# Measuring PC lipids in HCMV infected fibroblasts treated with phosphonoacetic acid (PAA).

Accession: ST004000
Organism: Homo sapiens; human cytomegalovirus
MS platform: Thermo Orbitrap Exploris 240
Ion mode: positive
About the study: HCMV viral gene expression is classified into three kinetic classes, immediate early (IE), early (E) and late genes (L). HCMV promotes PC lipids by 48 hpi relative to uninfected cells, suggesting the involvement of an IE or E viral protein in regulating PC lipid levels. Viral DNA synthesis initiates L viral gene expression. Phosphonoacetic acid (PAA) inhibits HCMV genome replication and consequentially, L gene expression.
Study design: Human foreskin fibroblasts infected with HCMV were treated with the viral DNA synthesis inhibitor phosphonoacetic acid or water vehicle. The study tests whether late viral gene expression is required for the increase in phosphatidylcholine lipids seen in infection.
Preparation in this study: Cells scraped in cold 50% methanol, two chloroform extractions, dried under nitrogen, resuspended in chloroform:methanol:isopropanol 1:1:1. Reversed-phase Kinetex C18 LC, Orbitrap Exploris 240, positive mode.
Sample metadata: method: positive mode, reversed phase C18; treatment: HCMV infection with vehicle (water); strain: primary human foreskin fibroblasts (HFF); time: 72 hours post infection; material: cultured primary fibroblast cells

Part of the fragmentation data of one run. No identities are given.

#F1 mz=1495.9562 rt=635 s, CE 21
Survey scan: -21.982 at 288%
(200.9929,11) (875.4192,96) (903.4480,106) (921.4568,12) (1213.6954,27) (1241.7214,15) (1495.9556,1000)

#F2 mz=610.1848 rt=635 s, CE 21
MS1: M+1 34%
(69.9300,86) (188.1906,75) (207.9121,86) (221.0840,82) (239.0952,153) (283.1717,94) (355.0707,591) (415.0352,145) (537.5311,104) (610.1830,1000)

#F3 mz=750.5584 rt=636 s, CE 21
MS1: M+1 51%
(88.1120,1000) (551.3281,15) (607.3895,14) (663.4561,10) (750.5584,586)

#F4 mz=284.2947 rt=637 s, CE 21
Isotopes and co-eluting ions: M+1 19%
(284.0559,10) (284.2946,1000)

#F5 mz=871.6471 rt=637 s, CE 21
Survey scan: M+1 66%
(160.9510,109) (184.0734,254) (209.2011,1000) (442.0434,98) (563.0406,100) (569.7101,111)

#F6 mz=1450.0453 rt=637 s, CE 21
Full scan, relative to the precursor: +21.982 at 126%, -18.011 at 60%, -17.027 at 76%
(274.9694,925) (363.8571,339) (402.6893,403) (414.9883,327) (462.6647,432) (575.5049,858) (576.5026,502) (577.5131,583) (588.4919,468) (603.5336,795) (604.5376,1000) (1189.7054,458)

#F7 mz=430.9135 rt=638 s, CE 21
(60.0808,116) (64.9774,158) (97.0582,36) (99.0091,43) (158.9640,1000) (171.9500,40) (208.9536,52) (214.9791,36) (430.9130,211)

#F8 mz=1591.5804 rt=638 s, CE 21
(206.3181,835) (277.7153,803) (431.9499,995) (1100.8408,887) (1274.0590,851) (1496.8805,1000) (1501.9727,984)

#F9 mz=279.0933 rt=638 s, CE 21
(57.0699,78) (71.0855,88) (149.0233,1000) (167.0339,378) (279.0932,172)

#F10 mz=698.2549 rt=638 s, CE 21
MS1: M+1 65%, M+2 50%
(102.1277,245) (142.9531,196) (221.0842,346) (225.0434,308) (235.1407,204) (270.7609,188) (295.1032,625) (357.6658,196) (369.1224,321) (541.5993,196) (698.2563,1000)

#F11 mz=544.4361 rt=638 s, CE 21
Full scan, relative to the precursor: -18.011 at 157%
(73.0999,505) (131.1352,534) (158.9644,672) (167.9941,721) (227.0835,1000) (353.1261,587) (436.8051,514) (476.4845,573) (491.5745,547)

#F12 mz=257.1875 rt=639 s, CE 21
(107.0357,14) (195.0128,33) (196.0058,18) (257.1875,1000)

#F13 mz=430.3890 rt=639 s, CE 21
(60.0808,92) (64.9776,82) (98.9841,58) (158.9640,1000) (185.0706,53) (311.2949,58) (360.0249,51) (418.3526,54) (430.3883,72)

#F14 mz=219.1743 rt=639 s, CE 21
(67.9726,21) (78.1021,19) (139.8654,19) (181.2045,22) (205.2495,20) (219.1744,1000)

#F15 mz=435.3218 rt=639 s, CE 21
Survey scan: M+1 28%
(92.0593,340) (97.1117,304) (108.0743,351) (121.8501,390) (136.8810,291) (207.1818,325) (300.7064,326) (306.0730,320) (435.3252,1000)

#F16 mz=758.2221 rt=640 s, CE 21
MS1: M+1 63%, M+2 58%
(149.0450,75) (184.0735,211) (221.0840,83) (239.0946,98) (281.0515,136) (299.0619,318) (341.0181,73) (344.9772,50) (355.0701,144) (359.0284,150) (415.0374,143) (429.0895,191) (503.1092,151) (758.2214,1000)

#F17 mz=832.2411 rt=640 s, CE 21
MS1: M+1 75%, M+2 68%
(113.8525,81) (129.1520,71) (170.1543,93) (184.0733,162) (217.8666,70) (221.0844,129) (239.0949,106) (281.0507,90) (299.0620,184) (355.0694,549) (415.0346,89) (687.7038,67) (718.3873,73) (832.2382,1000)

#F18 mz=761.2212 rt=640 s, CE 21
(91.0604,29) (158.9643,43) (184.0733,1000) (185.0769,79) (300.0635,34) (319.2784,26) (352.0314,26) (417.0344,41) (506.1102,34) (761.2200,293)

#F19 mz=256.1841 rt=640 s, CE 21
(88.0757,8) (125.1073,7) (194.0092,55) (256.1840,1000)

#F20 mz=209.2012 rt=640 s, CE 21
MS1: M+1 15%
(149.0233,44) (167.0339,7) (209.2010,1000)

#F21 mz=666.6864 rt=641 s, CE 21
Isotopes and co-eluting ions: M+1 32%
(102.1277,1000) (498.2778,64) (565.5662,215) (666.6890,243)

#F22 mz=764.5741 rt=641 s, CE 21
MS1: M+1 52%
(102.1277,1000) (203.0850,16) (663.4534,15) (764.5741,337)

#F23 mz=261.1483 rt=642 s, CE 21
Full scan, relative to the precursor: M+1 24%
(182.8309,659) (261.1469,1000)

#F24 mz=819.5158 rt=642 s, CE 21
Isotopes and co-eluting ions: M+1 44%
(156.1749,1000) (157.1694,774) (168.8728,623) (183.9744,563) (306.3407,573) (327.7985,543) (360.0454,592) (363.3989,703) (576.1693,654)

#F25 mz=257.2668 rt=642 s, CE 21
(51.0725,7) (88.0756,9) (160.9214,8) (192.1326,8) (195.0129,26) (196.0052,16) (203.0851,48) (211.7871,8) (257.2669,1000)

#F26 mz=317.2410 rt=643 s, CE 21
(70.3733,112) (76.1224,89) (102.1277,1000) (103.2739,90) (123.9482,117) (167.6253,124) (293.3805,107)

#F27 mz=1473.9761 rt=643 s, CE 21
(278.9406,57) (575.5039,107) (601.5172,258) (602.5215,136) (603.5333,218) (604.5355,110) (630.5566,44) (811.6770,43) (853.4344,88) (871.4472,85) (881.4683,86) (899.4805,116) (1457.0360,133) (1473.9725,1000)

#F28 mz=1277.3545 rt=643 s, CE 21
(149.0448,470) (221.0843,662) (225.0432,379) (239.0949,363) (281.0508,332) (299.0616,670) (341.0176,249) (355.0701,1000) (356.0700,357) (357.0676,278) (359.0282,288) (415.0376,243) (429.0891,333) (430.0889,222)

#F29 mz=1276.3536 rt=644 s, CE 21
(149.0448,111) (221.0845,199) (225.0428,122) (239.0948,120) (281.0512,129) (295.1028,54) (299.0616,195) (341.0176,73) (355.0699,338) (359.0286,143) (415.0365,64) (429.0890,147) (503.1064,49) (1276.3529,1000)

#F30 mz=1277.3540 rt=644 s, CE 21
(149.0446,509) (221.0842,808) (222.0855,386) (225.0427,568) (239.0943,470) (283.0467,372) (299.0613,754) (300.0613,341) (301.0594,428) (355.0696,915) (356.0709,837) (357.0665,1000) (358.0663,335) (361.0269,477)

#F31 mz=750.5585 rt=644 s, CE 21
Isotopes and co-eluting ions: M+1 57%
(88.1120,1000) (551.3279,12) (607.3922,12) (663.4531,16) (750.5581,583)

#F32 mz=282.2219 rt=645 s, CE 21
(62.0747,55) (90.9735,50) (96.9624,47) (133.0264,44) (161.1964,44) (217.8397,42) (282.2217,1000)

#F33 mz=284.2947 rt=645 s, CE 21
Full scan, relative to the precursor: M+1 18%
(284.0561,12) (284.2946,1000)

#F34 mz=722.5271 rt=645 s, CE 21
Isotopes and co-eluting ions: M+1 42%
(139.9637,21) (197.7805,21) (200.1696,20) (226.1786,22) (247.3013,20) (377.1011,22) (495.2672,85) (551.3282,207) (607.3904,288) (621.0045,22) (642.7893,23) (663.3850,27) (663.4539,332) (722.5270,1000)

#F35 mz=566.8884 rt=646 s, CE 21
(109.8968,214) (158.9640,594) (281.2954,437) (282.2795,720) (282.2983,307) (283.2823,634) (299.3053,477) (300.3080,414) (309.3260,376) (310.3115,601) (311.3128,1000) (327.3356,299) (328.3403,679) (430.9130,424)

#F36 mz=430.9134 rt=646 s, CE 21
(53.9543,30) (60.0808,98) (64.9775,106) (102.1285,36) (158.9640,1000) (160.9583,32) (231.1468,33) (244.0097,32) (391.4661,36) (430.9137,163)

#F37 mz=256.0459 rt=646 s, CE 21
(194.0092,622) (256.0459,1000)

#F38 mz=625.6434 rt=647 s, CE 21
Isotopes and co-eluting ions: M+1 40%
(88.1122,872) (152.8537,235) (153.0038,245) (277.9087,241) (350.8689,243) (513.2574,479) (566.5669,392) (569.3183,485) (587.4260,221) (625.6412,1000)

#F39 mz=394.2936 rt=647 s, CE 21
(76.9319,385) (99.0563,397) (149.0233,590) (150.0267,781) (209.1171,1000) (394.2977,864)

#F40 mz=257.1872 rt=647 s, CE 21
(99.9216,11) (136.8987,11) (194.0098,12) (195.0128,39) (196.0050,14) (202.0655,21) (244.9576,11) (257.1877,1000)

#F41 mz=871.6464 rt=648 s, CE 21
(95.1004,149) (114.8457,147) (184.0734,186) (209.2012,1000) (436.0016,157) (537.6321,148) (582.7922,157)

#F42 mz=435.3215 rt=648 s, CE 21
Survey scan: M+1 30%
(70.8786,315) (101.1413,283) (115.8688,300) (183.2018,314) (193.0799,309) (268.1327,308) (291.0369,392) (294.0384,323) (408.1129,300) (435.3243,1000)

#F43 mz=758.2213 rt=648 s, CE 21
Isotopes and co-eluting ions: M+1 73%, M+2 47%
(149.0448,72) (184.0735,177) (221.0845,102) (225.0427,45) (239.0953,59) (281.0511,174) (299.0620,319) (341.0177,114) (355.0695,63) (359.0288,154) (415.0368,146) (429.0881,123) (503.1068,117) (758.2217,1000)

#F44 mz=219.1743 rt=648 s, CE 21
(54.3458,23) (54.4769,24) (55.6785,22) (57.3329,20) (62.1753,24) (70.7812,21) (71.2058,21) (112.6598,20) (131.2961,20) (202.0656,34) (217.4065,22) (219.1742,1000)

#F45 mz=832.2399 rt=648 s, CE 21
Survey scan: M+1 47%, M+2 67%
(170.1904,64) (184.0734,93) (221.0843,84) (256.1544,55) (281.0520,89) (285.0099,79) (299.0620,142) (333.6504,58) (341.0189,66) (355.0704,498) (359.0290,88) (415.0372,89) (472.0731,53) (832.2407,1000)

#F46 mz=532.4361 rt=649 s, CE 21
(58.8798,253) (93.5332,311) (95.5070,260) (104.2700,296) (121.2295,252) (134.7899,278) (142.1228,1000) (275.8666,292)

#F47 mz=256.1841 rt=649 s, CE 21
(88.0757,7) (125.1073,7) (194.0092,53) (256.1839,1000)

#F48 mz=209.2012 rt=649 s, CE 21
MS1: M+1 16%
(149.0234,45) (209.2011,1000)

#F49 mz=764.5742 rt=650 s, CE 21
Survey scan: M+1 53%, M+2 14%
(102.1276,1000) (663.4529,16) (764.5739,384)

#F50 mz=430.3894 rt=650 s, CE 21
(60.0809,107) (64.9775,116) (73.9430,34) (103.8943,35) (109.1415,41) (158.9639,1000) (235.7949,40) (264.8742,36) (430.3886,55)

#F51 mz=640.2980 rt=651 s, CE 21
(71.9208,149) (102.1278,1000) (103.1310,173) (178.1870,159)

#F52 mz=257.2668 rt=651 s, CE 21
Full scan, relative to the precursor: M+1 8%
(55.9550,8) (162.8692,7) (174.1923,8) (194.0097,9) (195.0128,15) (196.0050,9) (247.7454,8) (257.2668,1000)

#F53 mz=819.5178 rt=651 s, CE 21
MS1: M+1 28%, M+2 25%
(156.1749,1000) (185.6423,547) (260.4766,498) (461.5110,542) (538.8392,493)

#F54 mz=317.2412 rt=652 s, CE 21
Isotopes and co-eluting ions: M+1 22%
(102.1276,1000) (113.8645,132) (120.0512,147) (248.8373,131)

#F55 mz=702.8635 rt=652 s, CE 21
(76.9201,308) (81.0216,309) (90.0229,425) (114.8804,385) (130.0873,387) (133.0860,508) (157.9428,403) (158.9641,796) (184.0736,1000) (480.7212,360) (503.2225,409) (545.7551,329)

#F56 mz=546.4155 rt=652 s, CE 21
(77.9287,550) (156.1383,1000) (201.1666,670) (235.0083,554) (390.9851,620) (452.1550,534)

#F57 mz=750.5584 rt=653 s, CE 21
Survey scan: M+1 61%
(88.1120,1000) (663.4518,11) (750.5583,605)

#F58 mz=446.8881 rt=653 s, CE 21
(149.0234,607) (174.9383,1000) (186.2104,314) (418.7599,321)

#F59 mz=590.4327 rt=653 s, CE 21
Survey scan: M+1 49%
(72.0788,160) (97.0416,155) (99.0246,168) (102.1277,1000) (284.1598,168) (367.2767,147) (418.4890,159) (590.4314,435)

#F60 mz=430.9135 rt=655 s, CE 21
(60.0809,47) (64.9775,121) (137.1471,32) (158.9640,1000) (164.1103,34) (193.2394,32) (235.0123,32) (311.2963,34) (333.3555,36) (394.1135,34) (424.0200,37) (429.2828,36) (430.9140,190)

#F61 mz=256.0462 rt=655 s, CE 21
(88.0756,94) (125.1073,92) (194.0092,682) (256.0459,1000)

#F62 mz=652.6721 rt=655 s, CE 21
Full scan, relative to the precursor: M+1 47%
(88.1121,1000) (205.1680,69) (565.5659,152) (652.6716,444)

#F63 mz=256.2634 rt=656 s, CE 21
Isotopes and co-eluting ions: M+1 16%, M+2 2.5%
(194.0092,46) (256.2632,1000)

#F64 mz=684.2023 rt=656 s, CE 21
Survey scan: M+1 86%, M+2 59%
(73.0468,68) (73.9692,49) (76.9414,48) (168.0635,48) (221.0848,92) (225.0434,87) (239.0954,78) (281.0504,48) (341.0180,100) (355.0691,271) (359.0288,212) (363.3204,46) (429.0889,411) (684.2023,1000)

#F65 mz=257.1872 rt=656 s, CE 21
(88.0758,16) (123.0930,13) (195.0122,36) (196.0059,17) (207.7611,13) (242.0133,15) (246.1475,12) (257.1876,1000)

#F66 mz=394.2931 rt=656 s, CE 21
(52.0476,279) (124.0189,285) (149.0234,379) (150.0267,412) (173.9677,274) (180.8249,271) (209.1175,1000) (292.1467,273) (390.9850,283) (394.2959,622)

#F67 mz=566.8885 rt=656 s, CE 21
(59.9030,361) (119.1244,333) (158.9641,752) (165.0272,297) (210.9643,325) (282.2788,1000) (282.2979,526) (283.2820,735) (300.3096,409) (310.3102,462) (311.3146,334) (327.3370,470) (328.3400,695) (430.9135,540)

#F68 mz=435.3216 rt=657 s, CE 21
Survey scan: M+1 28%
(51.9901,297) (100.8805,261) (177.0399,298) (183.8663,339) (387.1939,309) (435.3253,1000)

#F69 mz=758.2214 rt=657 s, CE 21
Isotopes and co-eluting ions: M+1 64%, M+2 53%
(149.0448,82) (184.0735,189) (221.0844,89) (225.0435,52) (239.0947,65) (281.0512,183) (299.0614,246) (341.0174,78) (355.0701,134) (359.0291,156) (415.0363,115) (429.0885,93) (503.1095,138) (758.2214,1000)

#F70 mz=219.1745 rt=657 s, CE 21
(70.0675,26) (72.9403,21) (143.9249,21) (177.0911,29) (219.1743,1000)

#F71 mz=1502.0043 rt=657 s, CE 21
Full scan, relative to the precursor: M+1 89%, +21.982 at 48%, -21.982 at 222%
(216.9180,27) (278.9402,112) (296.9515,53) (491.5371,24) (510.0994,28) (554.6956,26) (603.5339,172) (745.4673,44) (881.4615,136) (899.3080,30) (899.4799,291) (959.1596,25) (1088.1957,33) (1502.0012,1000)

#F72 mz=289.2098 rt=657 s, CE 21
(88.1120,1000) (104.9101,133) (127.1492,118) (128.1128,129) (139.8584,140) (158.9637,141) (210.9764,112)

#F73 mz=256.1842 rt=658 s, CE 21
(88.0756,8) (125.1072,8) (194.0091,52) (256.1840,1000)

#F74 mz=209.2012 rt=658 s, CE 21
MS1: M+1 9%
(149.0233,44) (167.0340,8) (209.2012,1000)

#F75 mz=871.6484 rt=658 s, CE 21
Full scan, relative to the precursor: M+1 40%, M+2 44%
(203.0700,108) (209.2012,1000) (570.6271,140) (864.7307,110)

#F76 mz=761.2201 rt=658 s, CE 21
(96.1105,27) (102.1279,27) (107.9483,26) (133.0025,26) (184.0733,1000) (190.9012,27) (225.2692,24) (272.8108,30) (307.7465,26) (530.1646,30) (761.2221,280)

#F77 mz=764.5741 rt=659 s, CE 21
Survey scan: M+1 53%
(102.1277,1000) (551.3293,12) (663.4530,16) (764.5742,354)

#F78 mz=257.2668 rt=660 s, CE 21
(74.0763,8) (88.0757,10) (94.9171,9) (195.0127,27) (196.0054,10) (202.0048,8) (257.2668,1000)

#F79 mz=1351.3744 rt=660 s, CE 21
(149.0450,385) (203.0853,185) (221.0845,773) (225.0430,445) (239.0950,339) (281.0512,369) (299.0618,619) (341.0175,275) (355.0699,1000) (356.0704,359) (357.0670,259) (359.0280,319) (415.0364,235) (429.0887,391)

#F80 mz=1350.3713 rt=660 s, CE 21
(149.0449,123) (221.0845,188) (225.0435,119) (239.0949,91) (281.0511,116) (285.0096,47) (295.1029,46) (299.0616,188) (341.0179,85) (355.0699,303) (359.0280,119) (415.0361,76) (429.0889,165) (1350.3719,1000)

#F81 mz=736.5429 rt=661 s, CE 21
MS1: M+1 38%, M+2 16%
(150.1762,27) (205.1344,26) (291.8288,26) (351.0422,30) (441.1444,27) (549.3704,27) (551.3264,53) (600.8638,29) (607.3907,147) (663.4519,150) (736.5419,1000)

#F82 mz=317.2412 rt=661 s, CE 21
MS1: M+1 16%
(76.7618,121) (81.9305,146) (102.1277,1000) (102.5227,120) (124.6812,123) (221.5961,110)

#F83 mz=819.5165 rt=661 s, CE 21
(85.9023,777) (99.8538,754) (156.1746,776) (210.9269,847) (210.9427,884) (269.7316,794) (293.0714,1000) (371.6802,986) (410.3037,898) (488.0103,869) (608.0925,868)

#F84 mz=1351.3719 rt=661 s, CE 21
(149.0446,473) (221.0842,1000) (225.0426,595) (239.0951,521) (281.0516,697) (283.0507,381) (299.0608,790) (300.0616,396) (301.0591,389) (355.0695,872) (356.0706,587) (357.0665,686) (359.0284,432) (431.0862,472)

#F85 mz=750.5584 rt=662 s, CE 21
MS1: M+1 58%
(88.1120,1000) (607.3907,17) (663.4542,13) (750.5582,656)

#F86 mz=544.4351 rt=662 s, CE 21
(145.9367,479) (146.8431,639) (146.8580,544) (154.1598,756) (158.9645,703) (159.8434,510) (202.0657,1000) (224.0183,531) (227.0832,892) (353.2143,609) (403.4763,602) (443.2612,527) (524.0787,628)

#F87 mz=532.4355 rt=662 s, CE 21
(111.1159,291) (123.9409,377) (137.8485,283) (141.9243,259) (142.1228,1000) (157.8676,267) (262.1853,303) (264.1232,300) (264.8245,327) (453.4643,367)

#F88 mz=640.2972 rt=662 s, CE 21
(83.9073,216) (102.1276,1000) (103.1313,246) (177.8052,194) (248.1991,193) (262.3110,154) (300.1123,205) (332.3743,154) (479.6989,169) (528.9882,183) (538.5405,234) (547.3353,185) (561.2789,154) (635.4410,153)

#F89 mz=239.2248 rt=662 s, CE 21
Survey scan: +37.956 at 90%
(89.0599,118) (102.1276,1000) (210.8385,135) (221.1170,122)

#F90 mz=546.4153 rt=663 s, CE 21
(125.0241,732) (137.0053,718) (156.1382,1000) (158.9639,817)

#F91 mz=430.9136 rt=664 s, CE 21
(55.9184,26) (60.0809,116) (64.9774,105) (105.9485,27) (155.9336,28) (158.9640,1000) (246.8029,30) (251.0823,30) (294.9394,32) (311.2932,45) (368.7808,29) (430.9153,148)
